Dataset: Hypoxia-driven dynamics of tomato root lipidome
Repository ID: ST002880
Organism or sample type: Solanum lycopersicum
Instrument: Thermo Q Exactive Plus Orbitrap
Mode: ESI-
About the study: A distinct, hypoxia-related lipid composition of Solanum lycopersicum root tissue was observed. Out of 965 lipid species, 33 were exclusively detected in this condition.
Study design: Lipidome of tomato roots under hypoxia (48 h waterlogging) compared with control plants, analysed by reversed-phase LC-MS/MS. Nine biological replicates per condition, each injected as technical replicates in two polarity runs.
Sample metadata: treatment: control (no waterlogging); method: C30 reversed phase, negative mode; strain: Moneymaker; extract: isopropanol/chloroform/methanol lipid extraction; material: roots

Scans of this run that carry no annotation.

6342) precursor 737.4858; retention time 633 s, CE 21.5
278.2209	100
277.2171	69
279.2242	58
737.4859	50
280.2269	25
476.2669	8
468.8392	5
475.2667	5
205.1655	4
491.5934	4
438.9840	4

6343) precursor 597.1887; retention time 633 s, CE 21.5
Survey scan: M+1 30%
158.9746	100
115.9194	51
100.9321	21
112.9841	19
125.0958	7
455.5276	4
383.2906	4
56.0441	3

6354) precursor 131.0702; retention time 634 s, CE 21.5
113.9250	100
87.0438	47
131.0701	35
99.9242	31
85.0644	19
98.9376	7

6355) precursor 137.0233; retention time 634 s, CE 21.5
93.0332	100
137.0231	96
108.0201	12

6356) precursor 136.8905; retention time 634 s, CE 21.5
136.8906	100
93.0332	17
55.8977	3

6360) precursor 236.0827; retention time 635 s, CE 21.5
178.0401	100
176.0240	70
71.0729	34
174.0093	26
91.9300	23
103.9187	21
71.0680	19
71.0765	19
236.0836	18
204.9402	10
63.9316	9

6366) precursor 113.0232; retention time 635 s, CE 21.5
68.9943	100

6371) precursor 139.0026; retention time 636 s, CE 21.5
70.8956	100
139.0030	79
111.0076	59
96.9588	33

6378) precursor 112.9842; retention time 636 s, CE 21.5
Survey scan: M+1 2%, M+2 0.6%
68.9943	100
112.9843	10

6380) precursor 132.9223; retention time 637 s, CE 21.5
115.9194	100
132.9222	18
100.9322	8
116.9195	5

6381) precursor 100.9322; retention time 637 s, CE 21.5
100.9322	100
100.9246	34
99.9244	33
101.0231	1
100.9633	1
100.8979	1

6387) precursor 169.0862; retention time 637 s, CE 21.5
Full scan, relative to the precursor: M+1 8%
125.0959	100
169.0861	48
71.0488	8
125.0598	8
97.0646	7
123.0804	4

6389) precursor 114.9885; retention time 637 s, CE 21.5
99.9244	100
68.9943	26
97.9299	12

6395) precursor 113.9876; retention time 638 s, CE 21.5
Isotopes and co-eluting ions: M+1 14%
68.9942	100
69.9976	90
97.9298	23
113.9877	18

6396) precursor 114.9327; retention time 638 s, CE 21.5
114.9327	100
99.9243	82
68.9943	21
97.9300	10
71.0671	9

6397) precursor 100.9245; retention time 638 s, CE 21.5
100.9246	100
83.9291	2

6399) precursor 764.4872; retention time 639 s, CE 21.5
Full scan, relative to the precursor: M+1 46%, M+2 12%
764.4878	100
279.2330	97
277.2174	53
718.5084	11
84.9457	6
502.2556	5
413.2117	3

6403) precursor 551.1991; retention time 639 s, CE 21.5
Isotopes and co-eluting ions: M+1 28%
112.9843	100
68.9942	7
354.3466	4

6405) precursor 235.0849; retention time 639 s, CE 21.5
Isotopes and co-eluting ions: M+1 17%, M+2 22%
145.0155	100
90.9318	70
146.9584	48
103.9187	35
173.0095	34
128.9847	32
182.9896	27
178.0401	25

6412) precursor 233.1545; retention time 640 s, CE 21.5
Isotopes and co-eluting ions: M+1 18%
233.1542	100
188.9423	2
83.0487	2
159.8934	1
65.9430	1
59.9227	1

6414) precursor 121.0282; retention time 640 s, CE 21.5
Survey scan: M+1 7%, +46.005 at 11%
121.0282	100
70.7052	10
94.0283	6
58.5868	2
104.7365	2
64.7185	2
50.3793	2

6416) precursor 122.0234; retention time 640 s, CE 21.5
68.8787	100
122.0235	93
94.0284	37

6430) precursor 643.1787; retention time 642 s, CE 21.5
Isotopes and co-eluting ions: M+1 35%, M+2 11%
158.9745	100
115.9194	49
100.9322	14
122.0248	3

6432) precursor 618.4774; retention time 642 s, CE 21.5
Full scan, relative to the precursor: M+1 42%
618.4769	100
134.8926	1
302.0036	1
460.9517	1
489.2038	1
129.8294	1

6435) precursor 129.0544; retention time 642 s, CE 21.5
99.9243	100
85.0279	90
129.0544	38
101.0229	31
84.9371	25
57.9577	22
56.9242	18
57.0331	18
86.0594	17

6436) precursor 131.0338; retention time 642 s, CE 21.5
113.9249	100
87.0438	39
99.9243	29
70.9136	21
131.0338	19
85.0643	18
87.0486	7
113.0228	5
78.9675	5

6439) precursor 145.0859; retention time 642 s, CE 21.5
115.9194	100
100.9322	61
116.9193	11
101.9323	6
99.9243	5
116.9272	5
101.0591	3
83.0488	3

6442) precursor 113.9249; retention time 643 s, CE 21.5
113.9249	100
68.9942	55
69.9976	45
97.9299	11

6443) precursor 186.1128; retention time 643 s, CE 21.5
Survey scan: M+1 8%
186.1128	100
125.0958	57
158.8919	15
142.8969	7
142.0943	3
127.8880	3
169.0871	3
139.8875	2
97.9133	2
118.9254	2
60.0884	2

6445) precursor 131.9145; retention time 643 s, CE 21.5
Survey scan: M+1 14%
115.9194	100
100.9323	7
99.9245	6

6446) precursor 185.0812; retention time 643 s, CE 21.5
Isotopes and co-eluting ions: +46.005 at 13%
141.0910	100
156.8938	78
185.0814	75
140.8986	46
125.0959	18
139.8883	10
123.0802	10
141.9036	7
138.8894	7
167.0704	6
147.0621	6
71.1019	5

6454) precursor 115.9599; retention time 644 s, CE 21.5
99.9243	100
115.9616	6

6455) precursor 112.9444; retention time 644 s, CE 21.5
68.9943	100

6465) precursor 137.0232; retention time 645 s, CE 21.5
137.0231	100
93.0331	88
52.0411	13
84.8783	11

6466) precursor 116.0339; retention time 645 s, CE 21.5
99.9243	100
100.9244	5

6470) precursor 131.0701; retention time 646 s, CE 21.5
113.9249	100
87.0437	38
131.0701	30
99.9242	27
85.0643	17
113.0233	8
98.9373	5
103.0109	4

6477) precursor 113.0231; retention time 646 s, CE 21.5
68.9942	100

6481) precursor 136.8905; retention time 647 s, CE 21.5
136.8905	100
93.0331	18
129.0883	2
64.0406	2

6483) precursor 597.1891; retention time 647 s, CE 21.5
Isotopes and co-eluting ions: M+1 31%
158.9744	100
115.9194	39
112.9841	18
100.9319	16
125.0956	9
591.2286	5
221.8097	5

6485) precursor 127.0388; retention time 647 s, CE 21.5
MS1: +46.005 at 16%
70.0492	100
70.0447	86
83.0488	60
127.0391	30
89.9245	18

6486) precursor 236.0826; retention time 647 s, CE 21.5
178.0400	100
176.0244	75
70.9618	57
91.9298	26
103.9189	24
174.0086	23
236.0832	21
204.9396	20
203.9401	19
145.9290	14
87.9234	12
67.9978	11
220.8234	10
181.9892	10

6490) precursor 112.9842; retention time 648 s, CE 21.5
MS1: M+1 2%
68.9942	100
112.9842	9

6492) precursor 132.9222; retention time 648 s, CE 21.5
115.9194	100
132.9221	20
100.9322	9
116.9196	5

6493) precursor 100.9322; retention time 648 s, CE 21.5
100.9321	100
99.9243	32
100.9246	28
100.9628	1
100.8982	1

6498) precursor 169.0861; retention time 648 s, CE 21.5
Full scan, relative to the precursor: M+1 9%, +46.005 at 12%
125.0958	100
169.0860	37
125.0594	10
71.0488	7
97.0643	5

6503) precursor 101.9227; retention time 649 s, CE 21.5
99.9244	100
101.9226	67

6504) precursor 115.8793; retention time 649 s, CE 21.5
99.9243	100
71.0735	6

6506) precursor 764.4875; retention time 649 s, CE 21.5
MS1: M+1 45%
764.4877	100
279.2331	91
277.2173	67
84.9456	6
502.2574	5
413.2104	4
504.2719	4

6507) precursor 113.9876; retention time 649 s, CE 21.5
68.9942	100
69.9976	90
97.9299	23
113.9877	17

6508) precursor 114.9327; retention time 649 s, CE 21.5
114.9327	100
99.9244	73
68.9942	27
97.9299	10
71.0651	5
71.0694	3

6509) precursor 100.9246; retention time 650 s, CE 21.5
100.9246	100
83.9295	3

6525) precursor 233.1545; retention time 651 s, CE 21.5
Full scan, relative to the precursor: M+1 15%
233.1541	100
159.0652	2
200.9390	1
97.0644	1
188.9424	1
134.0870	1
118.0395	1

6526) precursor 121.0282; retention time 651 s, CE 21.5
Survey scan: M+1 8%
121.0282	100
94.0282	4
53.9879	2
63.0187	2

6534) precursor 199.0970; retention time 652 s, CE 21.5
155.1067	100
199.0962	94
156.8938	37
182.8585	23
110.9420	21
166.8901	20
127.1110	17
155.8920	16
137.0963	15
97.9298	15
99.9244	14
111.0798	13
171.1032	12
96.9246	11

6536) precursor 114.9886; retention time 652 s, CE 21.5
99.9243	100
68.9943	16
97.9299	7
71.0697	5

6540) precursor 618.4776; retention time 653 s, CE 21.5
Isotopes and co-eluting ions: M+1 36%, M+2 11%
618.4771	100
463.5026	1
143.0236	1
118.0039	1
159.9804	1
262.2371	1
63.0193	1
299.0869	1
70.0206	1

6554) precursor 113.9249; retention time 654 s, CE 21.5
113.9249	100
68.9942	65
69.9976	53
97.9299	10
59.0487	3

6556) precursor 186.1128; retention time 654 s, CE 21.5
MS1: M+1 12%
186.1127	100
125.0959	59
158.8920	15
142.8968	9
141.9038	5
127.8884	4
139.8882	3
155.1554	2
153.9370	2
142.0956	2
147.1638	2

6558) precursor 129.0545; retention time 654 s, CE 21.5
85.0282	100
99.9242	55
129.0544	40
101.0226	32
84.9834	24
97.9299	21
93.8817	17
54.0260	14

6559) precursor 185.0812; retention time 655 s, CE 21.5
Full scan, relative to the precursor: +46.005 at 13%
141.0908	100
156.8940	79
140.8987	63
185.0815	56
125.0960	17
123.0802	12
141.9040	9
97.0644	8
139.8890	8
146.1806	7
127.8882	7
179.1881	6
58.0082	5
